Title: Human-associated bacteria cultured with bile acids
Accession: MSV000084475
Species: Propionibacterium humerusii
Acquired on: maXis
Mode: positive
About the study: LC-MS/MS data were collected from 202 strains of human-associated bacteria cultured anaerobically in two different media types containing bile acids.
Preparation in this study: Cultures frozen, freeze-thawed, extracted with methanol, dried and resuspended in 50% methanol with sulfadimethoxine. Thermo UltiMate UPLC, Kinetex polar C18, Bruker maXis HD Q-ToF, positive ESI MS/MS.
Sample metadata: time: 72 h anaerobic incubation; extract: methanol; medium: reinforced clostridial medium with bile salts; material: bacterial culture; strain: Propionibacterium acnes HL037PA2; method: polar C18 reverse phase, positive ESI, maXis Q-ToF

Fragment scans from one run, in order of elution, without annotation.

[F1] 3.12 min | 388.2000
strong (>30%): 171.1484 297.1454 368.6704
medium (5-30%): 120.0787 300.0995 320.1437 332.6930 345.6675 361.6640 369.1736

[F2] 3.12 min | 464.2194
strong (>30%): 407.6771 408.1760
medium (5-30%): 86.0959 136.0733 235.1458 333.1543 336.1432 358.1408 408.6834 464.2192

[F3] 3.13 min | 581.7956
strong (>30%): 433.1938 532.2614 581.7986
medium (5-30%): 171.1487 396.2086 482.7247 524.2498 532.7638 533.2656 533.7635

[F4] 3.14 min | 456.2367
strong (>30%): 136.0753 235.1434
medium (5-30%): 120.0805 217.1351 229.1518 263.1382 286.1713 325.1697 383.2375 439.2024

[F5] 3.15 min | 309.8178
strong (>30%): 91.0532 136.0738
medium (5-30%): 78.9450 86.0947 120.0796 135.0842 176.0663 194.8814 236.1544 302.1133

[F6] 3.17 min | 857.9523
strong (>30%): 245.1122 583.3239
medium (5-30%): 246.1146 373.1706 455.2650 584.3248 662.3678 827.4241 833.4316 834.4222

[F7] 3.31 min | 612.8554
strong (>30%): 171.1489 197.1275 199.1445 200.1439 227.1022 245.1132 342.1808 344.1818 455.2617 583.3199

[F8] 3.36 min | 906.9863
strong (>30%): 344.1807 345.1892 583.3231
medium (5-30%): 227.1063 472.2878 584.3255 816.4262 833.4516 869.4572 870.4644

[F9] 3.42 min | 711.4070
strong (>30%): 227.1004 344.1815 583.3223
medium (5-30%): 86.0958 298.1770 345.1827 428.2147 455.2649 496.3169 584.3324

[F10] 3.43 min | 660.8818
strong (>30%): 227.1021 296.1984 344.1815 583.3230
medium (5-30%): 169.1348 197.1288 199.1093 229.1150 345.1847 395.2677

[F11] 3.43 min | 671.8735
strong (>30%): 136.0739 169.1322 197.1287 296.1976 297.1967 367.2728
medium (5-30%): 86.0959 171.1486 341.1804 474.7362

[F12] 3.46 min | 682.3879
strong (>30%): 263.1411 360.1926
medium (5-30%): 264.1436 296.1947 340.1664 361.1935 453.2480 638.3665 653.3682 679.8366

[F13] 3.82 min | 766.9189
strong (>30%): 169.1321 197.1299 227.1006 344.1838 381.2218 409.2032 508.2847 583.3243
medium (5-30%): 584.3233 607.3428

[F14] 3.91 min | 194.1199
strong (>30%): 135.0436
medium (5-30%): 82.9824 88.0229 93.0696 107.0487 108.0535 136.0440 138.9332 156.9222 162.9604

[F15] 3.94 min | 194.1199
strong (>30%): 107.0480 135.0427
medium (5-30%): 84.0298 98.0579 105.0723 108.0545 109.0264 116.9671 136.0529 164.9821

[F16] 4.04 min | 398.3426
strong (>30%): 398.3442
medium (5-30%): 96.0830 133.9709 175.0283 203.1117 209.1468 238.0287 247.1340 306.0043 354.3547

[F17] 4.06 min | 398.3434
strong (>30%): 398.3416
medium (5-30%): 115.9603 130.9977 135.9679 191.0152 229.9229 273.1035 292.9755 313.9531 333.2564

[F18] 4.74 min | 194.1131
strong (>30%): 107.0488 135.0449
medium (5-30%): 84.9585 98.0601 136.9186 150.9857
weak (<5%): 105.0676 108.0491 122.9914 153.1375

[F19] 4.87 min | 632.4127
strong (>30%): 355.2634
medium (5-30%): 356.2669 373.2733 374.2757 431.2784 447.2431 448.2471 465.2532 466.2576 483.2648

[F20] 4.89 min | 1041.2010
strong (>30%): 373.2751 632.4130 632.9142 633.4166 855.5294 856.5339
medium (5-30%): 355.2629 374.2760 623.4079 817.5852

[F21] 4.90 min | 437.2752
strong (>30%): 355.2642 409.1805 427.1963
medium (5-30%): 133.0999 159.1134 199.1475 356.2666 410.1857 428.1932 434.2816

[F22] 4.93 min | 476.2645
strong (>30%): 355.2663 447.2414 465.2516
medium (5-30%): 213.1663 356.2660 357.2728 431.2697 432.2793 448.2522 466.2585

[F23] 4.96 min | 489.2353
strong (>30%): 447.2406 465.2527
medium (5-30%): 80.9479 355.2585 411.2251 431.2730 434.2513 435.2497 454.2606 466.2550

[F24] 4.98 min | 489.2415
strong (>30%): 80.9466 411.2189 431.2749 447.2433 453.2600 465.2505
medium (5-30%): 429.2331 448.2525 456.2481 483.2675

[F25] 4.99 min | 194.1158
strong (>30%): 107.0489 135.0441
medium (5-30%): 91.0573 109.0776 109.9280 122.0584 128.9807 136.0481 153.0369 194.1164

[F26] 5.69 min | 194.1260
strong (>30%): 107.0488 135.0450
medium (5-30%): 78.0368 101.9480 104.9574 133.9388 136.0873 166.0868 180.1026
weak (<5%): 112.0770

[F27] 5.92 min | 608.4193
strong (>30%): 357.2791
medium (5-30%): 358.2827 431.2501 449.2594 450.2616 467.2685
weak (<5%): 339.2675 359.2881 432.2487 468.2708

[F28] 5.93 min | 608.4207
strong (>30%): 357.2784 358.2834
medium (5-30%): 431.2478 449.2593 450.2611 467.2715
weak (<5%): 195.1357 275.2012 359.2824 432.2495

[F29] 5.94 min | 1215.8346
strong (>30%): 823.5407 824.5435
medium (5-30%): 431.2573 437.2661 825.5464 829.5555
weak (<5%): 826.5454 827.5350 830.5561

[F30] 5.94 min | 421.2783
strong (>30%): 357.2789 358.2841
medium (5-30%): 95.0848 132.0141 215.1801 235.1714 242.1617 341.2809 411.2096 412.2099

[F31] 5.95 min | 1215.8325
strong (>30%): 823.5385 824.5427
medium (5-30%): 431.2579 437.2654 825.5466 829.5555
weak (<5%): 826.5560 830.5593

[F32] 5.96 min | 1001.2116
strong (>30%): 608.4194 608.9221 609.4240
medium (5-30%): 357.2812 599.4131 599.9196 609.9260 823.5367
weak (<5%): 608.3467 610.4206

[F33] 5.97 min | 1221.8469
strong (>30%): 437.2647 829.5566 830.5589
medium (5-30%): 438.2647 823.5378 824.5433 825.5466 826.5443 827.5324 831.5640

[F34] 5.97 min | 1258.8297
strong (>30%): 473.2410
medium (5-30%): 474.2440 475.2390 476.2402 865.5297
weak (<5%): 829.5475 830.5604 866.5359

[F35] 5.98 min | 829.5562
strong (>30%): 437.2639
medium (5-30%): 415.2832 437.1911 438.2683 757.5131 829.5641
weak (<5%): 357.2732 455.2673 637.3952 825.5469

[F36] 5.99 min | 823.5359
strong (>30%): 823.5397
medium (5-30%): 415.2836 431.2718 432.2619 437.2545 449.2548 467.2768 602.8619 627.8943 628.4045

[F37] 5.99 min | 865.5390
strong (>30%): 473.2381 475.2369
medium (5-30%): 80.9463 82.9423 327.0926 437.2675 438.2706 474.2272 477.2479
weak (<5%): 863.4785

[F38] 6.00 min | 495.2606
strong (>30%): 437.2637
medium (5-30%): 83.0623 184.0504 284.8882 339.1469 357.2780 422.7520 431.2458 438.2629 468.2675

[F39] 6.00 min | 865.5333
strong (>30%): 437.2670 473.2472 474.2425 475.2420
medium (5-30%): 80.9466 195.1272 439.2712 441.1669 476.2412 573.2480

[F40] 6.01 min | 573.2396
strong (>30%): 437.2632 438.2674
medium (5-30%): 115.0747 181.0906 349.1260 366.8840 468.2666 526.7560 531.1802 573.2349

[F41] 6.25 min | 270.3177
strong (>30%): 270.3174
medium (5-30%): 100.1083 135.0016 142.1189 186.2240 202.0770 227.0801

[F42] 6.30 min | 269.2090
strong (>30%): 103.0239 137.1311 167.0219 170.0818 184.2112 207.0358 233.1436 265.0970 267.1337

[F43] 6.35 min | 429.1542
strong (>30%): 311.2957
medium (5-30%): 81.0721 90.9757 91.9788 158.9641 214.0689 226.9490 243.0532 312.2982 392.1970

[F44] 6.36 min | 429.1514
strong (>30%): 311.2949
medium (5-30%): 90.9747 93.0712 120.0997 133.0986 164.9249 215.9978 226.9477 257.1533 312.3057

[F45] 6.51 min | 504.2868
strong (>30%): 237.1019 311.1754
medium (5-30%): 133.1018 211.1335 231.1051 238.1085 255.1124 256.1155 502.2309 502.3109

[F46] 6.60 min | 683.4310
strong (>30%): 683.4338
medium (5-30%): 90.9754 210.0520
weak (<5%): 114.9870 174.9564 200.9499 360.0458 389.1252 412.8535 681.2689

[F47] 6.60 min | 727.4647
strong (>30%): 727.4602
medium (5-30%): 200.9523 252.8824 293.1833 320.8635 321.8660 427.2644 621.7209
weak (<5%): 169.0622 421.2177

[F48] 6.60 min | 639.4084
strong (>30%): 639.4045
medium (5-30%): 90.9757 158.9663 184.1104 522.0143 636.4271
weak (<5%): 113.0174 499.2963 621.1337 627.7119

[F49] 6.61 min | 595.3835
strong (>30%): 595.3852
medium (5-30%): 184.8875 226.9526 252.8790 307.1646 312.3231 320.8714
weak (<5%): 214.0706 317.1478 461.2023

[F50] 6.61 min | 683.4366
strong (>30%): 683.4310
medium (5-30%): 90.9784 113.0610 144.1046 180.0739 321.8716 326.9095 378.9073 430.0761 472.2099

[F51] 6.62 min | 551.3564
strong (>30%): 551.3549
medium (5-30%): 259.1730 472.2314 505.2484 530.4879
weak (<5%): 111.0407 149.1221 236.1955 287.1403 548.4999

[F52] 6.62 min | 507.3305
strong (>30%): 507.3270
medium (5-30%): 82.9430 90.9735 164.9233 243.1217 254.8994 302.8564 346.7965 429.2996 443.2632

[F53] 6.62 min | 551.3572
strong (>30%): 551.3517
medium (5-30%): 135.0049 176.9334 184.1026 184.8896 195.1023 228.0986 276.1221 368.8132 549.3336

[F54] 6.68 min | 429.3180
strong (>30%): 90.9769 429.3179
medium (5-30%): 158.9648 226.9515
weak (<5%): 91.9777 123.1154 182.8901 184.8903 311.2948

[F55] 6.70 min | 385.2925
strong (>30%): 385.2946
medium (5-30%): 93.0722 111.0493 184.8937 216.9165
weak (<5%): 207.0153 307.2096

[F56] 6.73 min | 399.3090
strong (>30%): 399.3053
medium (5-30%): 85.1027 98.9829 106.0629 129.0197 138.9975 174.0930 185.0900 207.1327 352.3476

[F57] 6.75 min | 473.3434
strong (>30%): 473.3419
medium (5-30%): 168.0510 199.0013 200.9536 201.9525 240.9634 341.1440 384.7183 407.1858 471.3112

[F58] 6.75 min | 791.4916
strong (>30%): 791.5021
medium (5-30%): 175.0292 226.9532 388.8511 403.3250 409.1074 679.3917 722.5231 735.4312 736.4277

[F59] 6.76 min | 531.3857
strong (>30%): 531.3865
medium (5-30%): 90.9753 158.9649 272.9730 343.2280
weak (<5%): 184.9746 200.9440 294.8927 311.0869 358.3097

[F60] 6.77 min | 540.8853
strong (>30%): 200.9529
medium (5-30%): 226.9505 256.2647 257.2736 283.2735 294.8582 311.2929 336.9257 362.8530 450.9161

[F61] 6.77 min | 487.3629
strong (>30%): 487.3605
medium (5-30%): 90.9769 341.1805 463.2080 485.2716
weak (<5%): 133.1032 139.0762 348.2248 388.2621 418.9937

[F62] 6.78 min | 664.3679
strong (>30%): 664.3654
medium (5-30%): 90.9766 158.9675 226.9517 521.3101 546.2955 608.2974
weak (<5%): 136.0595 346.7913 545.3258

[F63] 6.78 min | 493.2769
strong (>30%): 493.2735
medium (5-30%): 82.9500 90.9755 91.0407 98.0579 264.1778 409.2195 437.1878 437.2188 438.2254

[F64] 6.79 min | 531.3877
strong (>30%): 531.3842
medium (5-30%): 90.9781 200.9511 226.9479 238.1228 298.1858 410.2226 477.3768 487.3356 497.3220

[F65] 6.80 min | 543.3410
strong (>30%): 407.2410 408.2419
medium (5-30%): 200.9518 256.2594 311.2941 487.2823 543.3382
weak (<5%): 151.0744 232.1285 541.3474

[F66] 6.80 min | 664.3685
strong (>30%): 664.3694
medium (5-30%): 136.0608 158.9696 200.9497 226.9554 495.1950 546.3033 549.1679 608.3162 621.3627

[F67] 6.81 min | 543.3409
strong (>30%): 407.2405 543.3421
medium (5-30%): 184.8901 200.9527 408.2443 476.2975 477.3007
weak (<5%): 252.8763 294.8658 541.3214

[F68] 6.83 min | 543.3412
strong (>30%): 407.2390 543.3389
medium (5-30%): 200.9516 279.1596 311.2915 408.2439 409.2539 474.2761 476.2972 477.2988

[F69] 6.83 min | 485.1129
strong (>30%): 485.1151
medium (5-30%): 89.0606 90.9751 212.0536 216.9198 228.2321 229.2375 235.1348 283.1331 309.2151

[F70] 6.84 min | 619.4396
strong (>30%): 540.0068 619.4387
medium (5-30%): 331.9549 393.9687 413.9786 415.9743 455.9855 475.9923 477.9886 558.0159

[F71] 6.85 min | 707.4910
strong (>30%): 707.4935
medium (5-30%): 226.9505 336.9269 703.4646 704.4601
weak (<5%): 242.9216 285.1091 375.2849 439.2157 543.3561

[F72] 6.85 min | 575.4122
strong (>30%): 575.4133
weak (<5%): 90.9786 123.0779 134.9974 158.9627 224.8857 251.1250 437.2700 517.2043 573.3937

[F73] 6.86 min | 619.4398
strong (>30%): 477.9898 540.0060 558.0176 619.4390
medium (5-30%): 291.9382 351.9614 393.9691 413.9753 455.9897 475.9921

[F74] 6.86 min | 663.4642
strong (>30%): 663.4658
medium (5-30%): 90.9771 226.9539 252.8787 320.8649 388.8552
weak (<5%): 136.0553 184.8893 344.8212 346.7852

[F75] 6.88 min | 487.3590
strong (>30%): 487.3629
medium (5-30%): 432.2379
weak (<5%): 80.9484 216.9180 226.9553 262.1435 264.1238 275.2825 305.1820 433.2336

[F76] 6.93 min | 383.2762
strong (>30%): 383.2768
medium (5-30%): 90.9770 184.8882 216.9321 219.1368 301.2115 302.9684
weak (<5%): 145.0987 365.3130 381.1266

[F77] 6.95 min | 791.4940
strong (>30%): 791.4915
medium (5-30%): 226.9525 735.4291
weak (<5%): 200.9527 242.9411 379.8679 456.8326 488.8789 736.4423 769.4019

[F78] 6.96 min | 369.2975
strong (>30%): 369.2997
medium (5-30%): 184.8915 185.8914
weak (<5%): 80.9453 182.0461 222.9088 223.1124 251.1625 302.2138 306.1172

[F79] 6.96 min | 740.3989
strong (>30%): 200.9520 279.1583 336.9296 510.2444 511.2551 673.5088 738.4048
medium (5-30%): 264.9299 472.9069 738.4837

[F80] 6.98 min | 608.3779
strong (>30%): 200.9527 608.3765
medium (5-30%): 226.9500 336.9265 404.9146
weak (<5%): 158.9622 201.9586 436.2734 553.3229 606.4178

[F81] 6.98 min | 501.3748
strong (>30%): 90.9772 158.9624 226.9516 501.3779
medium (5-30%): 184.8876 238.1579 252.8741 266.1768 371.1663 499.3885

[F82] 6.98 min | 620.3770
strong (>30%): 477.9914 540.0058 558.0184 620.3772
medium (5-30%): 226.9516 393.9701 413.9766 415.9710 455.9886 475.9929

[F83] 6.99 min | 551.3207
strong (>30%): 551.3196
medium (5-30%): 184.8919 226.9506 298.3477 367.1760 393.1832 475.3785 487.4257 495.2543 496.2559

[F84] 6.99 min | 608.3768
strong (>30%): 200.9527 608.3770
medium (5-30%): 158.9660 336.9258 407.2404 605.3911
weak (<5%): 226.9521 410.0867 436.2643 606.4035

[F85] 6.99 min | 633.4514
strong (>30%): 226.9515 633.4531
medium (5-30%): 158.9634 417.1674 577.3328
weak (<5%): 294.8628 391.1855 492.1827 535.2944 601.2753

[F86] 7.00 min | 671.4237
strong (>30%): 671.4238
medium (5-30%): 90.9754 128.9566 200.9536 226.9563 279.1546 400.9093 407.2421 535.3170 615.3667

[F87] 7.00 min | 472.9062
strong (>30%): 200.9518 471.3260
medium (5-30%): 121.1072 140.9553 173.0182 269.0362 425.3203 429.3472 432.0724 437.2447

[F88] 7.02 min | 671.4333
strong (>30%): 200.9529 360.2198 407.2480 671.4318
medium (5-30%): 128.9534 158.9659 226.9578 279.1664 443.2065 615.3660

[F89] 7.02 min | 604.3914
strong (>30%): 604.3898
medium (5-30%): 200.9551 548.3258 602.3781
weak (<5%): 128.9566 158.9736 226.9540 506.4196 549.3380 601.5012

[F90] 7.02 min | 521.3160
strong (>30%): 521.3171
medium (5-30%): 90.9774 184.8910 320.2357 453.2500 465.2488 466.2608 467.2596
weak (<5%): 309.1674 471.2792
